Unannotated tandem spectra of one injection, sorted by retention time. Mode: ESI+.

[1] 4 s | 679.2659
{"peakList": [[337.1033, 53], [338.1141, 12], [365.1367, 100], [366.1094, 5], [366.1381, 37]]}

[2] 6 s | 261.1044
{"peakList": [[216.9874, 58], [217.9352, 65], [218.8647, 58], [226.0295, 74], [227.1051, 100], [244.9233, 61], [259.1014, 52]]}

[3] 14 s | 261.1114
{"peakList": [[123.1101, 7], [167.0103, 7], [234.9631, 6], [238.0008, 10], [256.9608, 7], [261.1083, 100]]}

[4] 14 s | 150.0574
{"peakList": [[84.9549, 48], [105.0290, 100], [131.9986, 57], [134.0532, 39], [135.0320, 59], [146.0257, 52]]}

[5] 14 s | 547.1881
{"peakList": [[233.0841, 10], [296.9293, 5], [337.1061, 100], [338.1093, 20], [339.1088, 7], [457.6897, 4]]}

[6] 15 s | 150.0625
{"peakList": [[85.9528, 11], [105.0308, 54], [106.0198, 10], [108.9856, 14], [123.0093, 12], [150.0601, 100]]}

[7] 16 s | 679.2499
{"peakList": [[113.0068, 4], [217.0245, 4], [243.1019, 4], [332.8729, 5], [337.0353, 4], [337.1075, 58], [338.1030, 18], [365.0718, 5], [365.1353, 100], [366.1434, 17], [367.1539, 8], [399.1100, 4], [404.9402, 4], [417.0052, 5], [422.0157, 4], [499.4969, 5], [556.9744, 4], [622.0346, 6]]}

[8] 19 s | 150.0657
{"peakList": [[105.0317, 100], [133.0035, 12], [133.9237, 14], [135.0380, 21]]}

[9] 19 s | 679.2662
{"peakList": [[233.0771, 5], [337.1089, 64], [338.1142, 16], [365.1335, 100], [366.1395, 20], [367.1423, 5], [378.9558, 4], [426.0027, 4], [466.9863, 6], [515.9479, 4], [609.6342, 5]]}

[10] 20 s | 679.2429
{"peakList": [[337.1052, 40], [338.1064, 10], [365.1364, 100], [366.1333, 17], [436.9443, 5]]}

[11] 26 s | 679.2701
{"peakList": [[337.1057, 61], [338.1122, 14], [365.1367, 100], [366.1377, 31], [367.1457, 6]]}

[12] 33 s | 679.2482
{"peakList": [[202.0797, 4], [337.1055, 61], [365.1356, 100], [366.1385, 37], [488.8416, 5], [621.0923, 5]]}

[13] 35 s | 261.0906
{"peakList": [[128.0002, 53], [166.0730, 100], [173.0108, 81], [207.1347, 47], [229.0756, 37], [239.0074, 40], [250.9762, 42]]}

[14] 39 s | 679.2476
{"peakList": [[337.1047, 37], [337.1537, 4], [338.1078, 12], [365.1359, 100], [366.1380, 33], [467.0137, 5]]}

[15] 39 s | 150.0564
{"peakList": [[105.0304, 100]]}

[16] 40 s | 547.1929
{"peakList": [[233.0764, 10], [324.9651, 4], [334.0612, 5], [337.1028, 100], [338.1128, 14], [372.9138, 4], [405.1769, 4], [430.0603, 4]]}

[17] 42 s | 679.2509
{"peakList": [[315.9174, 5], [337.1071, 24], [338.1136, 5], [351.0820, 4], [365.1353, 100], [366.1350, 17], [366.1934, 5], [367.1397, 4], [538.9165, 4]]}

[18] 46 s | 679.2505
{"peakList": [[163.0761, 7], [316.1454, 5], [337.1029, 74], [338.1145, 20], [365.1371, 100], [366.1058, 6], [366.1404, 19], [366.8103, 5], [367.1472, 4], [433.9991, 5], [465.8931, 5], [486.0028, 4], [504.9365, 5], [511.1254, 5], [556.9607, 5], [568.1153, 4]]}

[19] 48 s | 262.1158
{"peakList": [[105.0241, 35], [165.1375, 100], [174.9565, 44], [180.0673, 87], [189.1006, 50], [191.9645, 37], [203.0341, 40], [207.0087, 33], [215.0534, 42], [221.9329, 37], [223.0453, 73], [243.9448, 52], [244.9365, 62]]}

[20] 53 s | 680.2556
{"peakList": [[317.0511, 5], [329.0887, 4], [337.1056, 45], [338.1031, 9], [365.1346, 100], [366.1450, 17], [537.5632, 4], [576.1342, 4]]}

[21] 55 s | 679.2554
{"peakList": [[337.1044, 62], [338.1075, 8], [365.0747, 6], [365.1387, 100], [366.1439, 35], [467.9532, 4], [527.0485, 5], [624.9858, 5]]}

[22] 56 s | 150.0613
{"peakList": [[105.0301, 59], [131.1319, 8], [132.0018, 12], [133.1043, 8], [150.0589, 100]]}

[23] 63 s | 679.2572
{"peakList": [[287.9008, 4], [337.1039, 51], [338.1105, 9], [365.1372, 100], [366.1420, 35], [538.9084, 4]]}

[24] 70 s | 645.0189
{"peakList": [[226.1382, 23], [233.0735, 24], [289.1015, 22], [295.0509, 23], [314.8163, 21], [332.1428, 29], [337.1013, 64], [365.1330, 31], [387.2267, 42], [397.9922, 40], [421.9394, 31], [429.0877, 32], [435.0477, 27], [472.9209, 35], [480.4324, 31], [520.8566, 24], [531.0230, 32], [537.8300, 27], [552.9062, 26], [570.1114, 26], [605.8056, 21], [609.1322, 24], [632.7746, 21], [634.4858, 22], [643.1314, 26], [645.0207, 100]]}

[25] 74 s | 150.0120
{"peakList": [[105.0304, 100], [125.9556, 14], [138.0279, 27], [150.0153, 52]]}

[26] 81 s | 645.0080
{"peakList": [[149.0588, 22], [332.1546, 18], [337.1083, 100], [338.0234, 36], [386.9878, 24], [406.0405, 20], [467.0349, 25], [501.9438, 20], [503.8549, 18], [524.9973, 18], [542.0806, 18], [586.7860, 17], [645.0144, 84]]}

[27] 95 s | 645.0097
{"peakList": [[149.0544, 24], [248.9723, 52], [315.1328, 30], [337.1048, 100], [354.8254, 24], [365.1364, 38], [381.1336, 33], [382.9987, 27], [417.9550, 27], [435.1110, 30], [466.9338, 29], [478.7880, 30], [481.8678, 41], [506.8530, 27], [523.0067, 38], [525.8657, 30], [576.0468, 53], [597.2862, 26], [604.0101, 26], [632.0684, 38], [641.4974, 42], [645.0068, 100]]}

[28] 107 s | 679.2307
{"peakList": [[281.0337, 5], [300.2476, 6], [337.0629, 4], [337.1036, 43], [338.1072, 11], [365.1375, 100], [366.1419, 36], [367.1393, 5], [410.9973, 4], [556.7446, 4], [591.2639, 4]]}

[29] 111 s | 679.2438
{"peakList": [[335.2069, 4], [337.1063, 76], [338.1107, 18], [339.1088, 8], [358.9429, 5], [365.0890, 5], [365.1370, 100], [366.1406, 37], [367.1336, 12], [473.4630, 6], [563.8610, 6], [573.5690, 6]]}

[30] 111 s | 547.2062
{"peakList": [[233.0762, 10], [337.1050, 100], [338.1040, 28]]}

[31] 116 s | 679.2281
{"peakList": [[337.1058, 53], [338.1115, 7], [365.1366, 100], [366.1387, 24]]}

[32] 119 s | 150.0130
{"peakList": [[105.0287, 100], [131.9943, 15], [146.9824, 14], [150.0157, 10]]}

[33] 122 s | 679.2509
{"peakList": [[337.1054, 49], [338.1116, 8], [365.1352, 100], [366.1411, 27]]}

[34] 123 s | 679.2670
{"peakList": [[337.1058, 40], [338.1092, 16], [365.1364, 100], [366.1370, 21]]}

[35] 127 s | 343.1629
{"peakList": [[105.0065, 9], [105.0300, 25], [106.0022, 8], [143.0019, 8], [163.0710, 100], [164.0753, 30], [170.9654, 7], [174.8988, 5], [183.1168, 7], [194.9111, 4], [202.8973, 6], [245.9519, 5], [259.0934, 5], [268.9829, 6], [271.0139, 5], [283.0243, 14], [295.9935, 6], [297.0389, 5], [300.9248, 7], [309.9819, 5], [341.2602, 13]]}

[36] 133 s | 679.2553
{"peakList": [[337.1049, 70], [338.1093, 11], [339.1131, 9], [365.1358, 100], [366.1365, 21], [427.9641, 5], [545.8823, 4], [559.0521, 5], [560.5352, 5], [623.0367, 5]]}

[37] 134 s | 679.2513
{"peakList": [[243.0845, 5], [333.0073, 5], [337.1052, 50], [338.1120, 14], [353.0043, 5], [365.1362, 100], [366.1454, 21], [528.0601, 5], [597.0240, 4]]}

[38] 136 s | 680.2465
{"peakList": [[283.0313, 4], [337.1048, 69], [338.1068, 7], [365.1371, 100], [366.1449, 20], [367.1404, 5], [399.9938, 4], [540.4037, 4]]}

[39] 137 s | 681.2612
{"peakList": [[337.1039, 34], [338.1095, 14], [339.1107, 6], [365.1364, 100], [366.1371, 15]]}

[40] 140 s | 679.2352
{"peakList": [[337.1058, 46], [338.1065, 16], [365.1369, 100], [366.1355, 20]]}

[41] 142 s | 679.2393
{"peakList": [[337.1043, 42], [338.1063, 17], [339.1055, 4], [365.1349, 100], [366.1392, 20], [367.1481, 5], [399.0745, 5]]}

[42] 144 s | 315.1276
{"peakList": [[105.0308, 11], [149.0569, 100], [150.0611, 12]]}

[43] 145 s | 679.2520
{"peakList": [[337.1039, 47], [338.1075, 7], [365.1349, 100], [366.1397, 21], [367.1371, 8], [572.3130, 4]]}

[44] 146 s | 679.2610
{"peakList": [[337.1059, 64], [338.1125, 9], [365.1361, 100], [366.1407, 31]]}

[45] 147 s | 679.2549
{"peakList": [[337.1036, 52], [338.1088, 6], [339.1115, 6], [365.1359, 100], [366.1368, 16]]}

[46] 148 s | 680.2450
{"peakList": [[337.1048, 65], [338.1090, 10], [339.1141, 8], [365.1368, 100], [366.1394, 14], [367.1435, 9]]}

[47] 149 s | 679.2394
{"peakList": [[337.1050, 41], [338.1113, 4], [365.1367, 100], [366.1406, 48], [367.1523, 4]]}

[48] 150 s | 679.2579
{"peakList": [[337.1045, 48], [338.1077, 11], [365.1362, 100], [366.1425, 27]]}

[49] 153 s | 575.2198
{"peakList": [[160.9901, 10], [261.1056, 14], [285.0457, 9], [309.0182, 12], [328.0223, 11], [336.1865, 8], [337.1106, 81], [353.9909, 8], [356.1154, 8], [365.1393, 100], [366.1434, 18], [381.9387, 9], [408.0399, 8], [417.9028, 9], [421.0717, 8], [428.9803, 10], [436.9309, 12], [457.0294, 9], [458.7761, 8], [475.9438, 8], [478.4399, 8], [487.5446, 15], [489.9234, 8], [513.9617, 9], [514.9313, 8], [540.5964, 8], [552.9857, 10], [554.1471, 8]]}

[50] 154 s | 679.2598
{"peakList": [[337.1043, 52], [338.1071, 10], [365.1365, 100], [366.1331, 23]]}

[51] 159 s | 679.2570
{"peakList": [[337.1042, 52], [338.1012, 11], [365.1375, 100], [365.1851, 6], [366.1344, 18], [610.1155, 5], [622.0184, 4]]}

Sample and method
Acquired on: maXis
Run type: blank
Dataset: DrugMetabolism
Tags: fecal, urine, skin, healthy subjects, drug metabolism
